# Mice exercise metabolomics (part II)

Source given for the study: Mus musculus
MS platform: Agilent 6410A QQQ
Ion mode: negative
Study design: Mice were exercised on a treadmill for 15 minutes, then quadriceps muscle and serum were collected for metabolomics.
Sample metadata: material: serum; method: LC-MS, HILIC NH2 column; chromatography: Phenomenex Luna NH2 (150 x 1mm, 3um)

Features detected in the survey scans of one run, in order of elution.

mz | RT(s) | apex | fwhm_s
225.080 | 8 | 1.0e3 | 20
287.914 | 9 | 7.9e2 | 9
180.991 | 12 | 1.0e3 | 19
314.908 | 16 | 8.9e2 | 13
345.090 | 17 | 1.3e3 | 20
250.044 | 17 | 9.1e2 | 16
174.959 | 17 | 8.8e2 | 21
287.912 | 19 | 8.2e2 | 7
233.924 | 20 | 1.3e3 | 15
241.220 | 21 | 9.3e2 | 10
365.030 | 21 | 8.3e2 | 14
330.974 | 21 | 8.1e2 | 17
230.988 | 21 | 8.1e2 | 9
271.090 | 23 | 1.1e3 | 7
330.083 | 23 | 8.3e2 | 7
806.989 | 24 | 1.5e3 | 21
880.020 | 24 | 9.9e2 | 20
331.109 | 25 | 9.0e2 | 15
417.083 | 28 | 2.3e3 | 4
288.921 | 28 | 1.9e3 | 4
195.822 | 28 | 1.6e3 | 4
329.104 | 28 | 9.9e2 | 4
59.023 | 29 | 1.5e3 | 4
233.937 | 29 | 1.4e3 | 4
121.039 | 29 | 1.2e3 | 4
136.947 | 29 | 1.1e3 | 4
199.816 | 29 | 9.1e2 | 4
326.038 | 29 | 9.1e2 | 4
173.969 | 30 | 1.2e3 | 4
284.267 | 33 | 8.3e2 | 5
230.989 | 34 | 1.1e3 | 6
727.993 | 34 | 8.8e2 | 61
968.003 | 34 | 7.9e2 | 36
332.919 | 34 | 7.8e2 | 6
327.032 | 34 | 7.7e2 | 10
209.938 | 35 | 1.3e3 | 8
121.030 | 35 | 1.0e3 | 17
199.171 | 35 | 9.5e2 | 14
341.034 | 35 | 9.1e2 | 12
180.994 | 36 | 1.1e3 | 22
271.090 | 36 | 1.0e3 | 6
287.914 | 37 | 9.0e2 | 19
265.150 | 38 | 8.0e2 | 9
233.926 | 39 | 1.4e3 | 57
329.101 | 39 | 9.7e2 | 12
284.272 | 39 | 8.9e2 | 5
225.081 | 40 | 1.2e3 | 42
177.043 | 41 | 1.4e3 | 32
174.061 | 41 | 7.9e2 | 23
250.983 | 42 | 8.6e2 | 11
143.108 | 43 | 1.9e3 | 14
256.238 | 43 | 1.5e3 | 25
271.087 | 43 | 1.2e3 | 25
327.020 | 43 | 9.8e2 | 20
250.040 | 43 | 9.6e2 | 11
284.267 | 43 | 9.6e2 | 7
262.064 | 43 | 8.8e2 | 23
230.985 | 43 | 8.7e2 | 9
235.182 | 44 | 1.1e3 | 55
241.219 | 44 | 9.5e2 | 56
136.892 | 44 | 8.1e2 | 9
194.908 | 47 | 1.5e3 | 70
312.913 | 48 | 1.7e3 | 24
174.961 | 48 | 7.5e2 | 9
329.094 | 49 | 1.2e3 | 18
234.925 | 51 | 1.2e3 | 34
314.909 | 51 | 8.0e2 | 19
171.141 | 52 | 2.2e3 | 74
199.174 | 52 | 9.6e2 | 10
272.885 | 53 | 1.1e3 | 31
141.021 | 53 | 9.7e2 | 14
275.107 | 53 | 8.4e2 | 10
195.035 | 53 | 7.9e2 | 11
312.910 | 54 | 1.6e3 | 70
162.842 | 55 | 9.1e2 | 25
192.072 | 55 | 7.8e2 | 16
286.106 | 56 | 9.3e2 | 48
232.998 | 56 | 8.7e2 | 19
230.986 | 56 | 7.6e2 | 9
234.005 | 56 | 7.4e2 | 15
284.271 | 57 | 9.9e2 | 32
332.918 | 57 | 8.4e2 | 34
326.029 | 60 | 1.4e3 | 30
316.065 | 62 | 1.0e3 | 46
330.084 | 62 | 9.9e2 | 42
314.912 | 62 | 8.4e2 | 8
330.921 | 63 | 1.8e3 | 52
265.148 | 63 | 7.8e2 | 9
330.976 | 64 | 8.9e2 | 19
173.959 | 64 | 8.4e2 | 53
261.135 | 64 | 8.2e2 | 27
257.926 | 64 | 7.5e2 | 42
275.111 | 64 | 7.4e2 | 25
280.984 | 65 | 8.5e2 | 7
327.019 | 65 | 7.7e2 | 8
649.074 | 66 | 9.6e2 | 23
253.017 | 66 | 8.4e2 | 8
325.022 | 67 | 1.8e3 | 65
345.091 | 67 | 1.2e3 | 10
199.807 | 67 | 1.0e3 | 55
276.049 | 67 | 7.9e2 | 11
331.107 | 68 | 1.0e3 | 14
211.066 | 68 | 9.7e2 | 72
285.051 | 69 | 9.0e2 | 9
287.915 | 69 | 7.8e2 | 24
288.911 | 70 | 2.2e3 | 70
262.063 | 70 | 9.8e2 | 29
314.906 | 70 | 8.4e2 | 20
209.936 | 71 | 1.5e3 | 22
280.986 | 71 | 1.0e3 | 23
194.057 | 71 | 7.9e2 | 9
336.900 | 72 | 1.3e3 | 70
234.926 | 72 | 1.2e3 | 13
487.301 | 72 | 7.5e2 | 10
230.986 | 73 | 1.1e3 | 10
250.042 | 75 | 8.3e2 | 10
274.054 | 77 | 1.7e3 | 52
326.034 | 79 | 1.2e3 | 20
329.097 | 79 | 1.2e3 | 31
241.218 | 80 | 1.4e3 | 8
316.068 | 80 | 9.6e2 | 6
365.034 | 80 | 7.4e2 | 49
232.998 | 81 | 8.1e2 | 16
256.238 | 83 | 1.7e3 | 45
227.204 | 84 | 1.5e3 | 36
345.094 | 84 | 1.4e3 | 18
287.912 | 84 | 7.7e2 | 22
253.019 | 85 | 1.0e3 | 14
136.937 | 85 | 9.1e2 | 21
234.004 | 89 | 7.5e2 | 9
326.030 | 90 | 1.0e3 | 11
130.996 | 90 | 9.7e2 | 18
265.150 | 90 | 9.1e2 | 37
209.071 | 91 | 1.6e3 | 56
272.884 | 91 | 8.1e2 | 35
121.032 | 92 | 1.3e3 | 58
180.992 | 92 | 9.8e2 | 32
235.185 | 92 | 8.6e2 | 6
288.069 | 93 | 9.8e2 | 15
230.990 | 94 | 1.2e3 | 37
233.927 | 95 | 1.0e3 | 35
627.562 | 95 | 1.0e3 | 7
585.343 | 96 | 1.2e3 | 9
727.999 | 96 | 8.8e2 | 22
623.574 | 96 | 8.2e2 | 6
394.976 | 96 | 7.8e2 | 18
396.350 | 97 | 2.0e3 | 8
372.306 | 97 | 1.7e3 | 7
235.181 | 97 | 1.1e3 | 11
241.219 | 97 | 9.5e2 | 7
130.994 | 97 | 9.3e2 | 7
225.079 | 97 | 8.3e2 | 11
115.078 | 98 | 2.1e3 | 72
395.275 | 98 | 1.5e3 | 7
199.173 | 98 | 1.2e3 | 43
397.346 | 98 | 7.5e2 | 7
649.075 | 99 | 8.9e2 | 11
389.293 | 100 | 2.3e3 | 7
404.307 | 100 | 1.4e3 | 8
366.338 | 100 | 1.1e3 | 7
280.983 | 100 | 9.6e2 | 11
262.065 | 100 | 8.5e2 | 23
502.252 | 104 | 1.6e3 | 10
431.182 | 104 | 1.6e3 | 9
415.177 | 104 | 1.3e3 | 6
527.279 | 104 | 1.1e3 | 12
474.223 | 104 | 1.1e3 | 5
374.147 | 104 | 1.0e3 | 4
504.264 | 104 | 1.0e3 | 6
275.111 | 104 | 1.0e3 | 14
679.367 | 104 | 9.9e2 | 11
618.331 | 104 | 8.7e2 | 9
420.152 | 104 | 8.7e2 | 5
500.251 | 104 | 8.3e2 | 9
498.252 | 104 | 7.9e2 | 6
681.350 | 104 | 7.7e2 | 8
661.373 | 105 | 1.7e3 | 10
390.136 | 105 | 1.5e3 | 12
372.139 | 105 | 1.1e3 | 12
809.447 | 105 | 1.0e3 | 6
433.177 | 105 | 9.8e2 | 6
432.180 | 105 | 9.5e2 | 8
403.001 | 105 | 8.0e2 | 11
489.283 | 106 | 2.1e3 | 22
143.112 | 106 | 1.9e3 | 5
326.032 | 106 | 1.8e3 | 20
486.254 | 106 | 1.7e3 | 12
253.022 | 106 | 1.3e3 | 14
458.225 | 106 | 1.3e3 | 15
290.071 | 106 | 1.2e3 | 7
607.382 | 106 | 1.1e3 | 4
460.234 | 106 | 1.1e3 | 13
516.278 | 106 | 9.5e2 | 10
662.364 | 106 | 8.8e2 | 14
544.298 | 106 | 8.2e2 | 14
416.158 | 106 | 8.0e2 | 12
695.358 | 106 | 7.6e2 | 6
557.295 | 106 | 7.5e2 | 10
529.286 | 107 | 1.5e3 | 12
277.057 | 107 | 1.2e3 | 13
211.070 | 107 | 9.6e2 | 4
598.156 | 107 | 7.8e2 | 11
173.960 | 107 | 7.5e2 | 38
262.069 | 107 | 7.5e2 | 8
316.069 | 108 | 2.1e3 | 11
389.130 | 108 | 1.8e3 | 11
529.294 | 108 | 1.7e3 | 14
517.273 | 108 | 1.5e3 | 12
423.100 | 108 | 1.4e3 | 9
304.068 | 108 | 1.3e3 | 16
332.095 | 108 | 1.1e3 | 13
499.274 | 108 | 9.6e2 | 10
651.353 | 108 | 9.1e2 | 7
637.345 | 108 | 8.7e2 | 9
459.213 | 108 | 8.4e2 | 9
246.061 | 108 | 8.0e2 | 6
116.966 | 108 | 7.5e2 | 13
288.073 | 109 | 2.1e3 | 8
329.097 | 109 | 1.9e3 | 16
317.099 | 109 | 1.5e3 | 12
209.940 | 109 | 1.4e3 | 20
488.275 | 109 | 1.3e3 | 7
219.849 | 109 | 1.1e3 | 17
174.063 | 109 | 1.1e3 | 14
391.124 | 109 | 9.9e2 | 11
377.091 | 109 | 9.9e2 | 15
275.059 | 109 | 9.3e2 | 11
169.839 | 109 | 9.1e2 | 15
416.272 | 109 | 9.0e2 | 24
444.244 | 109 | 9.0e2 | 8
463.261 | 109 | 8.4e2 | 21
255.826 | 110 | 1.9e3 | 15
234.925 | 110 | 1.8e3 | 16
472.253 | 110 | 1.7e3 | 16
257.822 | 110 | 1.6e3 | 16
194.912 | 110 | 1.3e3 | 10
174.960 | 110 | 1.3e3 | 16
136.939 | 110 | 1.3e3 | 19
168.840 | 110 | 1.0e3 | 11
449.289 | 110 | 9.7e2 | 12
334.148 | 110 | 9.6e2 | 17
473.261 | 110 | 9.5e2 | 17
367.066 | 110 | 9.5e2 | 9
581.369 | 110 | 8.5e2 | 18
416.265 | 110 | 8.4e2 | 9
319.093 | 110 | 7.7e2 | 5
247.187 | 110 | 7.7e2 | 12
425.090 | 110 | 7.4e2 | 8
132.871 | 111 | 2.1e3 | 15
250.985 | 111 | 1.7e3 | 19
635.359 | 111 | 1.7e3 | 20
501.265 | 111 | 1.6e3 | 15
513.294 | 111 | 1.6e3 | 20
170.836 | 111 | 1.3e3 | 21
172.836 | 111 | 1.2e3 | 15
519.275 | 111 | 1.1e3 | 18
477.268 | 111 | 7.9e2 | 11
192.074 | 111 | 7.7e2 | 13
665.340 | 111 | 7.5e2 | 15
794.954 | 112 | 1.8e3 | 5
744.953 | 112 | 1.3e3 | 5
844.951 | 112 | 1.1e3 | 4
230.987 | 112 | 1.1e3 | 11
435.176 | 112 | 9.6e2 | 22
694.957 | 112 | 9.5e2 | 4
607.376 | 112 | 8.5e2 | 8
504.278 | 112 | 7.9e2 | 11
364.894 | 112 | 7.7e2 | 15
92.932 | 112 | 7.6e2 | 19
285.101 | 113 | 2.0e3 | 15
644.959 | 113 | 8.5e2 | 8
513.301 | 114 | 1.7e3 | 14
403.191 | 114 | 8.3e2 | 7
330.923 | 114 | 7.7e2 | 24
515.284 | 115 | 1.7e3 | 21
637.355 | 115 | 1.1e3 | 14
358.161 | 115 | 8.9e2 | 7
499.284 | 115 | 8.1e2 | 8
164.839 | 115 | 8.0e2 | 18
161.844 | 115 | 7.5e2 | 15
394.284 | 116 | 1.3e3 | 14
270.944 | 116 | 8.4e2 | 11
636.359 | 116 | 8.3e2 | 20
401.201 | 116 | 7.7e2 | 24
433.299 | 117 | 1.4e3 | 23
622.323 | 117 | 1.1e3 | 17
300.930 | 117 | 9.3e2 | 10
471.255 | 117 | 9.2e2 | 14
446.239 | 117 | 8.5e2 | 14
284.959 | 117 | 8.1e2 | 13
405.312 | 117 | 7.6e2 | 19
284.964 | 118 | 9.7e2 | 9
246.942 | 119 | 1.1e3 | 13
703.566 | 119 | 8.2e2 | 16
437.301 | 119 | 7.7e2 | 22
372.306 | 120 | 2.2e3 | 19
418.323 | 120 | 1.9e3 | 10
591.585 | 120 | 1.2e3 | 12
630.566 | 120 | 9.4e2 | 15
396.349 | 121 | 2.2e3 | 18
395.277 | 121 | 2.0e3 | 17
535.523 | 121 | 1.6e3 | 12
136.936 | 121 | 1.1e3 | 25
209.936 | 121 | 9.1e2 | 15
308.297 | 122 | 1.7e3 | 14
585.344 | 122 | 1.6e3 | 24
595.542 | 122 | 1.5e3 | 22
222.951 | 122 | 1.5e3 | 18
624.578 | 122 | 1.2e3 | 14
243.179 | 122 | 1.2e3 | 11
261.130 | 123 | 1.0e3 | 14
313.084 | 123 | 7.7e2 | 8
186.976 | 124 | 1.5e3 | 20
651.605 | 124 | 1.3e3 | 19
365.246 | 124 | 1.1e3 | 20
123.014 | 125 | 1.6e3 | 23
165.041 | 125 | 1.5e3 | 32
388.817 | 125 | 8.1e2 | 16
121.032 | 127 | 1.2e3 | 6
177.044 | 127 | 7.8e2 | 8
271.086 | 128 | 7.8e2 | 17
160.843 | 129 | 2.2e3 | 15
162.840 | 129 | 1.6e3 | 13
223.134 | 130 | 1.4e3 | 13
394.277 | 130 | 7.7e2 | 21
223.029 | 131 | 1.4e3 | 22
418.077 | 131 | 7.7e2 | 33
329.094 | 132 | 8.4e2 | 10
146.026 | 133 | 7.5e2 | 11
239.061 | 134 | 1.7e3 | 36
389.288 | 135 | 1.8e3 | 19
186.973 | 135 | 9.5e2 | 30
205.111 | 135 | 8.8e2 | 12
129.093 | 136 | 1.2e3 | 20
312.910 | 137 | 1.2e3 | 13
354.852 | 137 | 7.7e2 | 17
313.083 | 138 | 9.6e2 | 17
205.108 | 138 | 9.1e2 | 8
404.303 | 138 | 8.8e2 | 13
92.929 | 139 | 1.1e3 | 27
284.268 | 140 | 1.8e3 | 25
263.053 | 140 | 1.2e3 | 10
121.030 | 141 | 1.5e3 | 93
312.906 | 141 | 1.5e3 | 11
138.018 | 142 | 8.9e2 | 13
968.001 | 143 | 1.4e3 | 20
705.992 | 143 | 1.4e3 | 27
855.977 | 143 | 1.2e3 | 29
431.085 | 143 | 7.9e2 | 20
256.237 | 144 | 2.3e3 | 70
390.824 | 144 | 1.3e3 | 10
388.824 | 144 | 1.0e3 | 14
116.930 | 145 | 1.3e3 | 10
257.926 | 145 | 9.0e2 | 14
268.801 | 145 | 8.0e2 | 18
120.037 | 145 | 7.7e2 | 17
171.139 | 146 | 2.1e3 | 42
727.994 | 146 | 1.7e3 | 21
806.989 | 146 | 1.4e3 | 98
354.858 | 146 | 8.8e2 | 33
329.103 | 146 | 8.5e2 | 15
259.921 | 147 | 1.1e3 | 40
427.172 | 147 | 9.4e2 | 4
352.857 | 147 | 9.2e2 | 22
409.167 | 147 | 9.0e2 | 9
185.154 | 147 | 8.3e2 | 39
271.157 | 148 | 2.2e3 | 11
136.892 | 148 | 2.0e3 | 26
1031.978 | 148 | 1.7e3 | 15
199.169 | 148 | 1.5e3 | 26
998.018 | 148 | 1.3e3 | 20
386.821 | 148 | 1.1e3 | 27
441.184 | 148 | 8.7e2 | 10
543.253 | 148 | 8.2e2 | 10
827.989 | 148 | 7.7e2 | 22
413.177 | 148 | 7.4e2 | 7
273.152 | 149 | 1.2e3 | 6
983.995 | 149 | 9.5e2 | 19
272.148 | 149 | 9.5e2 | 6
445.183 | 149 | 8.9e2 | 6
487.208 | 149 | 8.5e2 | 9
113.061 | 149 | 7.5e2 | 7
236.177 | 150 | 1.9e3 | 9
225.009 | 150 | 1.5e3 | 3
261.136 | 150 | 1.4e3 | 15
209.069 | 150 | 1.2e3 | 36
285.178 | 150 | 1.0e3 | 9
561.248 | 150 | 8.9e2 | 7
412.980 | 150 | 8.3e2 | 6
577.261 | 150 | 8.0e2 | 4
225.159 | 150 | 7.5e2 | 8
234.007 | 151 | 1.7e3 | 7
487.298 | 151 | 1.6e3 | 18
326.031 | 151 | 1.4e3 | 6
146.024 | 151 | 9.4e2 | 8
329.097 | 151 | 8.4e2 | 20
381.130 | 151 | 8.0e2 | 7
649.079 | 152 | 1.6e3 | 7
190.014 | 152 | 9.9e2 | 5
194.908 | 153 | 2.3e3 | 75
